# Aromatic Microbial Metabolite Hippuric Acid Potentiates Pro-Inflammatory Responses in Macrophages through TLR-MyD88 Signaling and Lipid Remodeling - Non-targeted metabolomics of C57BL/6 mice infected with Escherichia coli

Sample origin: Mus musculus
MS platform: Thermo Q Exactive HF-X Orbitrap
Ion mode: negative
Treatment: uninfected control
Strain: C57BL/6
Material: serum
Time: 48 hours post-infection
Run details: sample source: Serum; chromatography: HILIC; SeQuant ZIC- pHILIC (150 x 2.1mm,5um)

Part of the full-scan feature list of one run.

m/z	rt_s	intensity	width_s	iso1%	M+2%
172.9579	198	2.5e5	7	-	-
322.0773	198	2.4e5	15	-	-
103.0426	200	3.1e5	7	-	-
117.0193	202	4.2e5	16	-	-
201.0577	203	4.0e6	6	-	-
221.0304	203	4.8e5	15	-	-
297.1531	203	2.1e5	36	-	-
200.0613	204	1.1e6	12	-	-
247.0632	204	4.0e5	13	-	-
141.0112	204	2.3e5	7	-	-
319.0479	205	5.7e5	9	-	-
218.9970	205	2.8e5	11	-	-
204.0666	206	7.6e5	24	-	-
316.1209	206	5.6e5	13	-	-
202.0611	206	3.7e5	11	-	-
221.0124	207	2.1e6	4	-	-
71.0137	207	6.6e5	8	-	-
151.0400	207	3.6e5	13	-	-
133.0506	207	2.9e5	24	-	-
281.0991	208	4.3e5	12	-	-
165.0556	209	1.6e6	13	-	-
270.9757	209	3.0e5	13	-	-
119.0501	211	7.4e5	17	-	-
168.0501	211	4.9e5	4	-	-
93.0013	211	4.0e5	37	-	-
207.0874	211	3.7e5	11	-	-
289.0374	211	2.7e5	9	-	-
165.0193	211	2.5e5	43	-	-
236.0049	212	3.9e5	9	-	-
121.0658	212	2.6e5	12	-	-
244.9083	212	2.2e5	13	-	-
89.0087	214	2.0e6	10	-	-
87.0098	214	2.7e5	22	-	-
261.0439	215	1.6e6	16	-	-
91.0309	216	8.9e5	17	-	-
144.1110	216	5.2e5	7	-	-
89.0393	218	2.7e6	8	-	-
89.0286	219	3.4e6	13	-	-
167.0576	221	5.0e5	53	-	-
457.2361	221	3.5e5	8	-	-
89.2696	222	2.8e6	9	-	-
88.7802	222	2.5e6	9	-	-
71.0138	222	1.9e6	17	-	-
238.8732	222	4.0e5	11	-	-
269.2487	223	4.3e5	12	-	-
188.9053	223	4.0e5	13	-	-
174.0559	224	7.5e5	15	-	-
179.0561	225	2.5e6	12	-	-
115.0207	225	1.1e6	10	-	-
283.0823	225	4.4e5	22	-	-
436.2551	225	4.1e5	17	-	-
160.0615	226	1.3e6	9	-	-
196.0284	226	9.1e5	10	-	-
279.0683	230	8.6e5	8	-	-
135.0451	230	5.2e5	8	-	-
255.0888	230	2.7e5	9	-	-
270.9755	231	6.3e5	24	-	-
185.1547	231	4.2e5	180	-	-
122.9757	231	2.8e5	77	-	-
205.1598	231	2.4e5	20	-	-
87.0452	232	2.1e6	54	-	-
201.0576	232	2.1e6	13	-	-
421.1970	232	1.7e6	15	49	-
130.0508	232	1.2e6	12	-	-
217.0525	232	9.2e5	12	-	-
163.0400	232	4.6e5	8	-	-
243.1350	232	3.4e5	10	-	-
133.0313	232	2.6e5	7	-	-
100.9855	232	2.5e5	11	-	-
119.0349	233	2.9e6	17	-	-
73.0295	233	2.1e6	20	-	-
200.0612	233	6.5e5	12	-	-
213.0153	233	5.0e5	46	-	-
146.0247	233	2.7e5	10	-	-
122.0372	234	2.6e5	8	-	-
167.0349	235	7.8e5	10	-	-
117.0556	235	4.5e5	46	-	-
145.0505	235	2.2e5	8	-	-
197.0316	236	1.0e6	11	-	-
165.0556	236	2.4e5	11	-	-
219.1068	236	2.4e5	13	-	-
249.0629	236	2.3e5	10	-	-
239.0439	237	5.7e5	17	-	-
134.0471	237	4.0e5	19	-	-
123.0451	237	3.0e5	8	-	-
76.0121	237	2.3e5	19	-	-
155.1078	237	2.2e5	10	-	-
171.0663	237	2.1e5	161	-	-
138.0196	239	3.0e6	55	-	-
380.2574	239	3.2e5	13	-	-
172.9578	239	2.9e5	11	-	-
199.0377	240	5.6e5	15	-	-
91.0286	241	3.4e6	8	-	-
88.0122	241	3.3e5	20	-	-
89.0313	242	1.5e6	6	-	-
149.0454	242	8.2e5	19	-	-
89.0090	242	4.5e5	4	-	-
169.0176	242	2.2e5	10	-	-
91.0220	243	2.4e6	11	-	-
107.0502	243	2.2e5	34	-	-
301.0929	245	4.6e5	17	16	-
112.9855	246	2.8e6	7	-	-
179.1077	246	3.1e5	15	-	-
235.0824	246	2.8e5	25	-	-
223.0394	246	2.3e5	11	-	-
89.0175	248	1.5e6	8	-	-
111.0451	248	6.6e5	12	-	-
112.0515	249	4.2e6	6	5	-
341.0878	249	4.7e5	16	-	-
202.0720	249	4.4e5	9	-	-
198.9543	250	2.7e5	21	-	-
223.0976	250	2.4e5	11	-	-
269.0667	251	1.2e6	19	15	-
372.9708	251	2.4e5	24	-	-
327.2330	252	6.6e5	16	22	-
152.0022	253	1.0e6	19	-	-
221.0123	253	1.0e6	4	-	-
277.2173	253	3.3e5	19	-	-
319.2278	254	2.8e5	16	-	-
135.0662	258	2.6e6	6	-	-
695.4286	258	3.0e5	10	-	-
146.0458	258	2.9e5	28	-	-
129.0305	259	2.1e5	24	-	-
219.1754	260	3.3e6	29	-	-
188.0612	260	8.7e5	16	9	30
189.0576	261	3.4e6	9	7	-
249.0075	261	3.9e5	19	-	-
116.0352	262	3.4e6	27	6	-
143.1076	262	2.6e6	89	-	-
325.1843	262	5.7e5	116	-	-
818.5568	262	3.4e5	15	-	-
248.0801	262	3.3e5	24	-	-
96.9774	263	6.3e5	65	-	-
187.0070	263	3.6e5	19	-	-
89.2694	263	3.1e5	10	-	-
88.7804	263	3.1e5	9	-	-
321.0438	263	2.5e5	19	-	-
71.0138	264	1.1e6	22	-	-
221.0123	265	4.5e5	11	-	-
74.0247	267	2.9e5	21	-	-
137.0226	267	2.2e5	63	-	-
91.0220	268	2.7e6	17	-	-
129.0192	268	2.0e6	37	-	-
85.0295	268	1.1e6	15	-	-
72.9931	268	3.3e5	18	-	-
232.0875	269	4.6e5	21	-	-
235.0394	269	2.4e5	17	-	-
239.0401	270	1.3e6	19	-	-
161.0626	270	2.2e5	18	-	-
179.0561	270	2.1e5	24	-	-
233.0838	271	2.1e6	20	9	-
172.9913	271	1.4e6	13	7	-
136.0695	271	1.4e6	9	16	-
89.0192	271	7.3e5	15	-	-
278.1293	271	3.5e5	15	-	-
297.1530	271	2.4e5	91	-	-
383.0995	271	2.1e5	15	-	-
111.0199	272	2.8e6	7	-	-
85.0295	272	1.2e6	6	-	-
89.0312	272	1.0e6	4	-	-
335.0794	272	3.0e5	16	-	-
181.0717	272	2.9e5	13	-	-
500.2788	272	2.6e5	19	-	-
87.0452	273	2.7e6	28	4	11
69.0345	273	2.5e5	18	-	-
137.0355	273	2.4e5	26	-	-
342.1212	273	2.1e5	12	-	-
279.1257	274	1.3e6	15	-	-
89.0320	274	6.3e5	4	-	-
89.0296	274	4.7e5	7	-	-
628.3267	274	4.5e5	21	-	-
524.2786	274	3.6e5	21	-	-
457.2363	274	3.5e5	12	-	-
191.0197	276	3.0e6	25	8	-
112.9855	276	2.8e6	13	2	-
129.0192	276	2.3e6	53	-	-
237.0915	276	1.2e6	34	12	-
137.9865	276	3.5e5	26	-	-
583.3455	276	3.2e5	17	-	-
155.0097	277	2.2e6	7	-	-
151.0400	277	5.3e5	51	-	-
238.0437	277	3.4e5	18	-	-
138.0195	278	3.2e6	12	-	-
91.0285	278	2.0e6	12	-	-
85.0295	278	1.2e6	4	-	-
558.3320	278	2.7e5	11	-	-
204.0877	278	2.2e5	33	-	-
87.0452	279	2.5e6	22	-	-
387.1219	279	5.7e5	15	14	-
164.0577	279	2.7e5	17	-	-
605.3299	279	2.1e5	37	-	-
306.0579	281	1.3e6	16	9	-
187.0419	282	3.8e6	18	-	-
112.9855	282	3.0e6	6	-	-
85.0295	282	1.3e6	26	-	-
76.9700	282	9.5e5	71	-	-
138.0195	283	3.3e6	8	-	-
89.0183	283	6.2e5	12	-	-
279.0390	283	4.6e5	21	-	-
85.9997	283	4.3e5	116	-	-
281.0361	283	2.7e5	13	-	-
443.0754	283	2.2e5	20	-	-
89.0310	285	7.6e5	6	-	-
89.0291	285	4.3e5	7	-	-
399.0795	285	3.4e5	11	-	-
110.0247	286	4.9e5	19	-	-
79.9574	286	4.0e5	9	-	-
265.0442	286	2.6e5	19	-	-
147.0662	286	2.5e5	38	-	-
495.1180	287	1.0e6	18	31	-
454.1505	287	4.2e5	21	-	-
487.1321	288	3.1e5	15	-	-
221.0123	289	5.1e5	8	-	-
112.9855	290	3.5e6	9	-	-
372.1050	290	2.6e6	21	16	-
135.0312	290	2.3e6	4	-	-
341.0798	290	5.1e5	17	-	-
369.0611	291	3.9e6	17	12	4
101.0607	291	2.0e6	15	-	-
494.1217	291	3.2e5	19	-	-
143.1076	292	2.8e6	13	-	-
245.0779	292	1.2e6	20	-	-
80.9652	292	2.1e5	165	-	-
155.0098	294	3.7e6	17	6	-
134.0490	294	4.6e5	21	-	-
425.0137	294	4.4e5	21	-	-
91.0220	295	2.8e6	18	-	-
84.0091	295	1.6e6	10	-	-
311.1687	295	5.5e5	121	23	-
125.9907	295	2.6e5	18	-	-
106.9808	295	2.6e5	16	-	-
79.9574	296	4.5e5	10	-	-
121.0254	297	3.8e5	18	-	-
126.0196	297	3.4e5	42	-	-
155.0098	298	3.7e6	11	-	-
115.0764	298	2.2e6	20	-	-
119.0349	298	1.8e6	20	-	-
89.0263	298	1.1e6	4	-	-
144.0301	298	9.5e5	39	-	-
116.9284	298	6.8e5	31	-	-
339.1232	298	4.1e5	46	-	-
143.1077	299	2.9e6	7	-	-
96.9697	299	7.0e5	108	-	-
135.9709	299	4.9e5	123	-	-
96.9774	300	4.3e5	7	-	-
101.0608	301	1.9e6	10	-	-
213.0153	301	3.9e5	51	-	-
115.0764	303	2.2e6	6	-	-
346.1192	303	4.7e5	22	-	-
89.0311	303	4.6e5	11	-	-
134.0490	303	4.1e5	11	-	-
178.0510	303	3.8e5	13	-	-
92.0254	303	3.6e5	22	-	-
294.9934	304	4.6e5	56	-	-
264.0738	304	2.7e5	20	-	-
336.0794	304	2.7e5	29	-	-
286.0559	304	2.6e5	22	-	-
146.0458	305	1.3e6	8	-	-
157.0131	305	4.0e5	21	-	-
136.0282	305	2.2e5	18	-	-
193.0717	306	2.6e6	24	-	-
121.0294	306	2.0e6	4	-	-
249.0075	306	4.9e5	22	14	-
174.0988	307	9.0e5	6	-	-
115.0764	308	2.2e6	7	-	-
84.0091	308	1.5e6	8	-	-
112.9855	309	2.8e6	7	-	-
139.0229	309	2.4e5	155	-	-
101.0607	312	1.9e6	11	-	-
146.0458	313	2.5e6	8	-	-
165.0750	313	2.3e6	6	-	-
121.0294	314	2.0e6	8	-	-
84.0091	314	1.5e6	8	-	-
112.9856	315	3.0e6	8	-	-
87.0452	315	2.3e6	26	-	-
191.0198	315	2.0e6	7	-	-
134.0490	315	4.0e5	14	-	-
73.0295	316	1.2e6	19	-	-
131.0349	316	5.3e5	28	-	-
103.0149	317	3.2e6	7	-	-
101.0608	317	2.1e6	26	-	-
164.0672	317	2.3e5	11	-	-
85.0295	318	1.1e6	20	-	-
163.1128	318	1.0e6	175	-	-
147.0451	318	1.0e6	9	-	-
146.0458	319	3.1e6	8	6	-
157.1233	319	2.2e6	29	-	-
76.9700	319	9.5e5	10	-	-
247.0631	319	4.3e5	18	-	-
164.0677	319	3.4e5	11	-	-
302.0006	319	2.1e5	33	-	-
237.1245	321	3.5e6	52	13	-
143.1077	321	2.9e6	23	-	-
103.0149	321	2.9e6	12	-	-
164.0756	321	3.2e5	16	-	-
330.9966	322	2.8e5	17	-	-
121.0294	323	2.1e6	14	-	-
147.0451	323	1.2e6	9	9	-
307.0843	323	7.0e5	15	12	-
189.0405	324	1.7e6	24	-	-
173.0955	326	5.1e5	24	-	-
164.0760	326	3.1e5	11	-	-
95.9801	327	8.2e5	107	-	-
134.0491	327	2.3e5	11	-	-
237.1246	328	3.4e6	26	-	-
87.0452	328	2.3e6	27	-	-
135.0662	328	1.7e6	12	-	-
85.0295	328	1.2e6	51	-	-
170.9969	328	8.8e5	90	-	-
123.9020	331	2.1e5	75	-	-
191.0198	332	2.1e6	25	-	-
196.0727	332	9.4e5	46	-	-
129.0193	333	2.2e6	46	-	-
90.0277	333	1.3e6	12	-	-
149.0454	333	2.6e5	59	-	-
187.0724	334	2.1e6	14	7	-
121.0294	334	2.0e6	6	-	-
76.9700	334	9.0e5	20	-	-
147.0298	334	2.8e5	33	-	-
135.0312	335	1.5e6	11	-	-
247.0632	335	4.6e5	5	-	-
372.9709	335	3.0e5	23	-	-
78.9188	336	6.5e5	5	-	-
80.9168	337	1.6e6	5	-	-
87.0088	337	1.3e6	12	-	-
194.9058	337	2.5e5	38	-	-
73.0295	339	1.1e6	11	-	-
89.0259	339	5.1e5	18	-	-
336.8986	339	2.5e5	48	-	-
217.0830	339	2.2e5	43	-	-
84.0091	340	1.6e6	26	-	-
258.9211	340	3.5e5	51	-	-
89.0261	340	2.9e5	10	-	-
91.0221	341	2.9e6	44	-	-
189.0405	341	1.6e6	11	-	-
142.9172	341	1.1e6	5	-	-
121.0294	342	1.8e6	9	-	-
140.9193	343	2.1e6	6	-	-
172.9578	343	6.3e5	19	-	-
226.0834	343	6.1e5	18	12	-
187.0419	343	5.7e5	5	-	-
110.0359	343	3.9e5	18	-	-
84.0091	347	1.7e6	16	-	-
73.0295	347	1.1e6	7	-	-
322.9885	347	7.0e5	18	12	99
116.0716	348	1.2e6	7	-	-
76.9700	349	8.2e5	5	-	-
121.0294	350	1.8e6	8	-	-
178.0721	351	3.3e6	8	-	-
168.0501	354	5.7e5	189	-	-
266.9987	354	5.5e5	22	-	-
101.0607	356	1.8e6	25	-	-
73.0295	356	1.1e6	8	-	-
76.9700	356	9.0e5	7	-	-
254.9334	356	7.1e5	41	8	-
75.0087	357	3.5e6	11	-	-
138.0196	357	3.4e6	63	-	-
187.0724	358	1.8e6	18	-	-
121.0294	358	1.8e6	8	-	-
116.0716	359	3.5e6	11	5	-
137.1044	359	3.4e6	7	-	-
143.1076	359	2.6e6	8	-	-
73.0294	359	1.0e6	11	-	-
252.9354	359	7.5e5	41	10	-
268.9966	359	6.0e5	24	-	-
195.9978	359	3.4e5	19	-	-
187.0419	359	3.0e5	4	-	-
247.0632	359	2.4e5	4	-	-
157.1233	360	2.0e6	21	-	-
115.0763	360	1.9e6	21	-	-
76.9700	360	8.7e5	9	-	-
204.0877	361	3.6e5	22	-	-
130.0838	361	3.5e5	4	-	-
116.0716	362	3.3e6	8	5	-
112.9855	362	1.7e6	6	-	-
202.1085	362	8.4e5	20	-	-
160.0978	362	4.1e5	22	-	-
264.1089	363	8.8e5	20	-	-
197.9958	363	3.3e5	20	-	-
167.8515	363	3.0e5	44	-	-
143.1076	365	2.5e6	11	-	-
158.1186	365	4.0e5	19	-	-
191.0197	366	1.6e6	19	-	-
112.9855	366	1.5e6	8	-	-
363.9589	366	2.8e5	21	-	-
138.0196	367	3.4e6	25	-	-
121.0294	367	1.8e6	26	-	-
87.0451	367	1.7e6	12	-	-
121.0505	367	3.5e5	15	-	-
271.9494	367	2.1e5	29	-	-
91.0220	368	2.9e6	22	-	-
221.0667	368	2.3e6	46	10	-
300.9928	368	4.5e5	29	12	98
128.0353	369	2.4e6	20	-	-
272.9440	371	2.7e6	33	-	-
199.0377	371	1.7e6	16	-	-
206.0459	371	9.7e5	34	-	-
152.9957	371	8.9e5	4	-	-
290.0068	371	5.0e5	37	-	-
285.9721	371	4.5e5	20	14	94
